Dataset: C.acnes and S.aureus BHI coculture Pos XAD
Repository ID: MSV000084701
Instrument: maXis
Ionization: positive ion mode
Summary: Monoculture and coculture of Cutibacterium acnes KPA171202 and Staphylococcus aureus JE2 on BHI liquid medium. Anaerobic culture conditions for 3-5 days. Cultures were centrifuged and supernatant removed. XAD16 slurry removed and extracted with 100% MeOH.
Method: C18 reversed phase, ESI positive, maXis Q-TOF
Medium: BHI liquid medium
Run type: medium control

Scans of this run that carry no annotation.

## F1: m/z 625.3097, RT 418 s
strong (>30%): 622.029 623.032
medium (5-30%): 183.148 201.121 211.143 228.133 229.150 273.133 284.123 301.129 398.182
weak (<5%): 183.112 200.137 206.054 212.144 230.113 299.099 302.138 312.154 326.208 327.206 330.162 369.219 397.204 477.987 496.272 540.007 558.018

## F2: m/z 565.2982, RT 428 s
strong (>30%): 193.096 226.117 230.114
medium (5-30%): 198.123 213.088 221.091 231.115 243.131 318.143 335.174 339.204 446.205 468.247 559.290
weak (<5%): 115.084 133.084 171.147 222.097 227.123 229.152 232.125 244.131 322.175 329.182 340.202 440.246 451.219 469.247

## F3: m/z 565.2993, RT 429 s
strong (>30%): 193.096 226.117 230.112
medium (5-30%): 194.100 213.085 221.091 231.116 339.198 446.200 468.246 559.289
weak (<5%): 133.060 177.112 197.127 198.126 222.094 227.118 229.152 232.117 243.139 318.142 335.173 340.199 440.254 447.204 469.246 531.289 560.288

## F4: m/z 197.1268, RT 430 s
strong (>30%): 98.061 128.062 129.069 141.138 153.110 154.070 183.089 184.102 197.126
medium (5-30%): 95.084 96.032 97.075 104.049 106.076 108.048 119.048 130.060 136.086 150.110 158.095 168.139 169.125 170.138 171.010 180.088 195.093

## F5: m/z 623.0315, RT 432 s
strong (>30%): 477.988 540.006 623.031
medium (5-30%): 120.078 168.001 229.155 289.943 331.951 351.959 393.968 395.960 413.976 415.974 455.987 457.984 475.996 541.014 558.016 559.025
weak (<5%): 146.000 269.938 311.946 333.954 353.955 371.963 456.999

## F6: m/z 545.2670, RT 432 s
strong (>30%): 116.071 211.107 233.125 343.158 454.190
medium (5-30%): 120.079 133.060 136.075 148.058 170.059 217.082 226.127 229.157 230.109 230.159 234.133 244.093 244.129 245.102 261.130 278.117 326.135 346.147 383.230 391.160 426.201 455.199 498.230

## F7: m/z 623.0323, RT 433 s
strong (>30%): 477.989 540.007 558.018 623.034
medium (5-30%): 229.154 287.947 289.942 311.949 331.951 333.950 351.958 353.953 393.970 413.977 415.973 455.987 457.984 475.994 541.009
weak (<5%): 204.969 329.962 349.962 352.943 395.963 478.981 559.012

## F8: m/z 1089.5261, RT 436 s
strong (>30%): 261.123 376.185 454.191 601.261 714.346
medium (5-30%): 116.071 229.152 233.128 245.110 262.125 326.201 344.179 374.205 377.186 455.188 489.274 555.247 573.272 583.251 602.265 603.263 657.288 715.351
weak (<5%): 204.091 215.140 378.192 583.325 974.450

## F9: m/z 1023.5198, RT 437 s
strong (>30%): 1023.518
medium (5-30%): 245.112 383.225 583.316 827.419
weak (<5%): 211.143 227.097 229.155 230.113 283.112 294.178 324.103 344.177 373.167 376.181 383.181 384.227 409.240 440.256 476.136 505.258 512.222 584.324 628.354 910.426 911.436 992.424 1020.465

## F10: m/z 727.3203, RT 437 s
strong (>30%): 229.153
medium (5-30%): 184.110 212.102 215.134 217.120 230.155 244.130 245.110 298.172 326.205 397.216 440.249 453.195 614.180 725.410
weak (<5%): 147.072 183.146 197.130 217.077 259.099 331.167 343.204 360.190 441.247 534.215 590.263 724.303 724.412

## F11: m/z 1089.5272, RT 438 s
strong (>30%): 261.122 376.186 454.191 601.263 714.348
medium (5-30%): 229.153 233.126 244.132 245.111 279.134 344.179 360.189 377.188 378.185 411.190 454.139 455.202 489.277 538.229 573.267 602.264 603.262 636.333 715.342 716.343
weak (<5%): 262.128 374.207 555.255

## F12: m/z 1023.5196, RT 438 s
strong (>30%): 1023.521
medium (5-30%): 229.150 245.115 326.204 383.225 583.334 827.422 911.447
weak (<5%): 120.082 211.146 217.130 230.116 244.122 261.117 274.099 285.128 341.181 344.179 360.195 373.169 380.181 440.252 455.265 472.276 781.467 910.430 926.495 1020.444

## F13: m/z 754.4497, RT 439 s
strong (>30%): 244.129 287.209 315.206
medium (5-30%): 147.076 169.134 174.126 183.149 188.140 212.101 227.097 229.156 230.116 230.154 245.129 316.206 412.255 440.246 441.259 473.274 511.331 512.344
weak (<5%): 170.061 197.130 211.147 288.208 302.168 344.182 413.257

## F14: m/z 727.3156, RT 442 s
strong (>30%): 229.153
medium (5-30%): 183.148 212.101 213.112 215.136 217.081 226.117 230.110 230.158 244.127 245.115 288.121 302.171 333.169 343.195 344.175 369.178 383.228 397.170 440.246 468.240 614.191
weak (<5%): 211.137 263.143 423.235 450.246 496.238 724.378

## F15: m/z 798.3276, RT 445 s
strong (>30%): 798.328
medium (5-30%): 459.183 460.188 574.213
weak (<5%): 183.143 187.106 199.108 215.134 226.116 229.154 230.113 244.129 279.137 372.153 397.185 441.178 485.160 512.217 528.204 529.211 556.200 557.203 575.222 596.234 711.302 712.304 780.321 781.319

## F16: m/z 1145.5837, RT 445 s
strong (>30%): 1145.592
medium (5-30%): 245.118
weak (<5%): 217.121 229.153 244.128 287.098 320.166 344.186 345.178 360.190 376.182 401.194 404.249 526.232 539.292 579.284 583.328 584.322 622.323 638.365 652.369 653.375 665.255 781.457 798.355 800.326 828.432 1125.519

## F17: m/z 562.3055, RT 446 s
strong (>30%): 199.107 217.132 227.102 229.154 245.126 295.163 344.182 455.266 486.275
medium (5-30%): 118.084 170.114 183.109 218.136 229.116 242.150 246.128 247.129 314.182 342.186 343.179 358.214 375.238 392.217 393.225 454.225 472.293 539.289 555.321

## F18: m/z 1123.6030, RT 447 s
strong (>30%): 295.163 344.179 392.217 472.241 511.290 539.285 540.289 583.325 652.371 653.374 780.431
medium (5-30%): 227.096 229.118 296.169 314.185 342.178 345.182 393.217 454.228 455.222 455.256 473.243 512.294 584.328 585.329 624.374 669.393 781.427

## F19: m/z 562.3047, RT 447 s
strong (>30%): 199.108 227.102 229.118 245.126 295.165 344.179 455.265
medium (5-30%): 170.117 198.118 200.103 217.132 229.153 233.164 242.149 296.163 314.188 326.171 342.178 345.187 358.205 359.219 375.237 392.218 456.269 472.295 486.270 539.290 540.290

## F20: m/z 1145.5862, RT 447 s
strong (>30%): 1145.584
medium (5-30%): 344.182
weak (<5%): 195.108 215.137 229.155 244.119 245.109 274.101 295.163 298.136 360.184 376.196 383.222 392.221 456.233 459.188 472.246 539.259 583.322 584.316 652.355 653.379 696.237 780.440 798.328 799.325 1046.525 1142.483

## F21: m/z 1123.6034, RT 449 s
strong (>30%): 295.166 344.181 392.217 472.238 511.286 539.287 583.322 652.373 653.375 780.425
medium (5-30%): 227.101 245.113 296.170 314.182 345.181 393.215 454.228 455.228 473.244 486.267 512.287 540.285 584.319 586.334 624.368 654.379 669.400 781.444

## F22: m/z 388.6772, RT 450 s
strong (>30%): 136.074 197.126 203.101
medium (5-30%): 126.057 157.097 159.076 159.120 166.053 170.057 173.133 182.110 185.086 186.147 187.073 193.055 194.124 198.113 198.134 213.082 225.126 226.123 294.147 299.201 312.153 313.121 340.150 355.264 373.271

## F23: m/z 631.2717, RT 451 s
strong (>30%): 229.096
medium (5-30%): 183.091 184.075 188.069 230.099 241.082 255.147 257.093 258.107 276.114
weak (<5%): 130.049 130.061 147.076 183.149 185.080 185.100 213.088 223.069 229.154 231.105 242.089 244.127 259.100 283.145 285.239 328.171 356.154 485.194

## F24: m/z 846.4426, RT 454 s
strong (>30%): 119.084 415.211 437.192
medium (5-30%): 135.079 281.136 416.214
weak (<5%): 120.087 129.051 133.065 136.082 147.065 282.140 438.198

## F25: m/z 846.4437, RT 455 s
strong (>30%): 119.084 415.210 437.194
medium (5-30%): 135.079 281.137 416.213
weak (<5%): 120.086 129.053 147.066 229.152 244.129 438.192

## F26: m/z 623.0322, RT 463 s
strong (>30%): 477.991 540.007 558.014 623.033
medium (5-30%): 229.154 287.944 289.945 290.926 331.954 351.958 352.952 393.970 413.975 415.972 455.986 457.987 475.993 478.996 541.008
weak (<5%): 185.947 333.955 349.959 353.957 411.980 559.026

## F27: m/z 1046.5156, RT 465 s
strong (>30%): 1046.521
medium (5-30%): 229.153 245.112 583.325
weak (<5%): 212.102 227.102 242.157 326.204 327.097 342.172 343.175 344.187 345.186 360.192 393.217 394.136 428.214 454.200 512.257 526.298 542.250 543.211 549.265 586.281 684.279 689.127 917.474 1044.334

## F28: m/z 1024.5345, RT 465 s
strong (>30%): 245.113 295.164 392.217 511.294 539.287 540.288 583.322 652.369 653.372
medium (5-30%): 229.154 244.128 246.114 314.186 342.182 344.185 355.157 356.154 373.174 374.176 393.218 455.260 472.295 486.265 584.325 669.405 780.431 781.446 827.429

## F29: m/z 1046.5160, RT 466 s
strong (>30%): 1046.520
medium (5-30%): 245.113
weak (<5%): 147.075 213.119 223.071 229.148 230.159 274.092 282.133 304.154 326.207 343.187 344.181 356.164 357.170 363.158 456.160 495.187 515.116 519.095 539.292 552.301 583.332 652.380 777.394 781.430 952.515 1044.497

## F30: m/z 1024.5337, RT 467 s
strong (>30%): 245.114 295.164 373.173 392.217 511.291 539.284 540.293 583.322 652.371
medium (5-30%): 229.152 244.129 296.160 314.186 342.178 355.161 356.144 393.219 427.271 455.265 469.228 472.292 512.292 584.322 653.376 654.370 780.428 781.432 827.428

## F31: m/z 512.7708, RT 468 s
strong (>30%): 217.129 245.113 295.166
medium (5-30%): 116.068 120.080 147.072 148.058 170.115 207.110 208.112 209.088 227.101 229.150 246.126 266.096 283.131 296.162 314.188 342.181 355.261 358.211 392.216 393.217 427.273 454.273 455.263 472.294 486.259

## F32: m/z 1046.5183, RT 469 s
strong (>30%): 1046.521
weak (<5%): 101.069 186.064 197.115 215.135 227.104 229.153 230.112 244.130 245.109 274.091 275.111 295.163 344.165 355.155 409.243 438.127 487.252 539.290 540.297 583.329 585.375 588.319 652.372 655.919 745.387 849.414 917.478

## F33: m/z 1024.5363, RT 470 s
strong (>30%): 245.112 295.165 392.218 511.289 539.287 583.323 652.371
medium (5-30%): 242.147 296.166 314.187 315.188 342.176 355.161 356.152 373.171 393.223 427.270 455.269 472.293 486.272 512.297 540.288 541.298 584.325 653.376 654.380 780.430 781.438

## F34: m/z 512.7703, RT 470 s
strong (>30%): 245.114 295.165
medium (5-30%): 120.078 148.059 166.080 170.112 195.109 199.103 208.104 209.088 217.135 227.102 229.153 233.168 246.119 296.165 314.189 342.178 343.186 358.214 375.240 392.216 427.264 455.265 456.271 458.267 472.289 486.277

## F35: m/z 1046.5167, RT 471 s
strong (>30%): 1046.517
weak (<5%): 215.142 229.154 230.112 244.133 245.113 274.091 295.162 341.184 344.183 373.171 392.205 508.237 540.286 541.291 546.125 583.320 584.343 646.372 652.379 674.292 675.287 849.410 850.411 917.472 999.520 1043.375 1043.477

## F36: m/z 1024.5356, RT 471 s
strong (>30%): 245.112 295.165 392.217 511.292 539.285 540.291 583.325 652.371
medium (5-30%): 246.117 296.165 314.186 342.182 355.159 356.156 373.174 393.221 427.272 455.263 486.266 512.295 541.287 584.329 653.371 654.378 780.428 781.432 827.430
weak (<5%): 148.058

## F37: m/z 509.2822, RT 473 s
strong (>30%): 266.137
medium (5-30%): 108.079 116.066 120.077 153.052 180.099 185.185 195.002 203.071 215.136 217.131 223.103 229.158 231.123 242.143 245.131 247.078 254.076 267.139 295.171 311.174 342.180 356.141 381.163 395.182 427.274 475.349 507.241

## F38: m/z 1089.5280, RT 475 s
strong (>30%): 261.120 376.186 454.192 601.264 602.268
medium (5-30%): 116.069 229.146 230.107 233.127 244.128 245.111 246.113 262.127 344.187 377.195 378.191 455.196 489.271 556.233 583.318 603.262 630.184 714.276 714.342 715.283 715.340 751.339 974.460

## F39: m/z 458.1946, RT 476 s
strong (>30%): 229.154
medium (5-30%): 132.099 140.069 170.060 183.149 185.064 202.051 213.063 217.126 230.157 281.112
weak (<5%): 112.035 155.039 183.084 203.021 237.088 244.126 266.121 267.117 282.071 283.118 301.149 308.117 316.151 317.163 328.149 354.137 410.184

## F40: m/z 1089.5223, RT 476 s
strong (>30%): 261.122 376.186 454.193 601.260 714.346
medium (5-30%): 183.148 212.102 229.148 233.127 244.124 245.104 262.126 263.140 272.155 344.181 360.201 377.189 378.187 426.191 455.194 480.174 489.266 555.257 573.277 583.334 602.270 715.365 716.354

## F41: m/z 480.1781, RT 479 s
strong (>30%): 367.093 480.180
medium (5-30%): 207.112 251.138 263.178 270.037 367.044 368.071 368.103 369.091 434.202
weak (<5%): 102.050 195.076 239.144 247.096 271.168 276.164 280.151 284.048 298.225 310.118 321.188 355.432 364.141 371.796 382.181 432.188 461.297

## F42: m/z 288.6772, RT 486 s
strong (>30%): 223.156 249.182
medium (5-30%): 101.058 110.071 111.074 116.066 117.073 173.074 177.089 178.087 178.131 198.087 224.161 231.175 233.155 234.152 245.118 246.118 250.182 251.151 287.121
weak (<5%): 109.098 121.066 156.106 175.052 223.968 242.155

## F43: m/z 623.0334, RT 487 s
strong (>30%): 477.990 540.005 558.015 623.034
medium (5-30%): 186.121 229.152 267.934 284.124 289.939 331.954 333.946 351.963 393.970 413.975 415.971 455.988 457.978 475.994 478.995 541.002
weak (<5%): 287.946 291.941 329.956 353.952 391.970 395.968 397.210 411.982

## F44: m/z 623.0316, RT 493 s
strong (>30%): 477.986 540.007 623.033
medium (5-30%): 186.120 229.151 284.128 287.947 289.943 311.946 329.958 331.953 333.955 351.956 353.958 393.970 395.966 413.977 415.974 455.990 457.998 475.993 541.011 558.017
weak (<5%): 125.990 212.913 245.935 290.923 309.948

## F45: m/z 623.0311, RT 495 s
strong (>30%): 477.990 540.007 558.015 623.029
medium (5-30%): 186.122 229.153 287.949 289.944 290.925 331.952 333.946 351.960 352.942 353.955 393.968 395.965 413.976 415.967 455.987 457.984 475.995 478.987 541.006 559.028
weak (<5%): 125.992 274.930 329.959 539.946

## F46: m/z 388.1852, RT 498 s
strong (>30%): 184.074 229.095
medium (5-30%): 120.077 130.063 133.065 146.058 156.075 166.084 170.073 171.012 183.091 185.075 188.068 194.065 199.107 213.105 230.096 240.067
weak (<5%): 133.103 141.047 142.063 168.079 174.970 225.105 238.125 273.086 313.155 325.151

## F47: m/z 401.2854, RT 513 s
strong (>30%): 401.284
medium (5-30%): 121.082 123.112 129.040 130.048 155.112 176.065 184.069 196.083 199.091 224.174 231.175 245.101 249.103 259.114 267.210 275.077 343.219 345.162

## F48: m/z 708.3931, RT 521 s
strong (>30%): 244.129
medium (5-30%): 147.074 197.129 213.155 225.157 241.151 245.131 269.150 338.206 366.206 451.292
weak (<5%): 171.123 183.146 198.131 207.016 215.141 217.124 227.107 229.153 267.109 294.171 327.184 381.061 427.117 437.182 479.289 484.170 705.292

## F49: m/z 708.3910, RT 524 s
strong (>30%): 244.128
medium (5-30%): 147.074 169.131 245.133 263.138 269.154 366.198
weak (<5%): 116.070 130.054 132.083 146.058 197.127 213.161 227.101 229.156 241.093 241.158 244.090 303.151 321.255 385.186 417.177 451.296 465.263 507.176 705.302 705.352 706.357

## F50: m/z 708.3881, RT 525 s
strong (>30%): 244.126
medium (5-30%): 147.075 213.158 241.154 245.127 366.200
weak (<5%): 123.083 159.092 166.084 169.132 170.063 211.137 214.092 227.101 229.149 247.115 269.148 309.164 324.135 330.207 331.198 339.213 367.202 437.186 440.236 465.280 602.781 706.362

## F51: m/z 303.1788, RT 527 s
strong (>30%): 155.016 171.011
medium (5-30%): 121.010 133.032 137.072 156.018 156.991 171.974 172.012 173.006 190.021 192.017 221.102 230.079 237.093 238.098 239.097 260.119 297.133 303.175
weak (<5%): 157.017 194.022 199.115 222.104
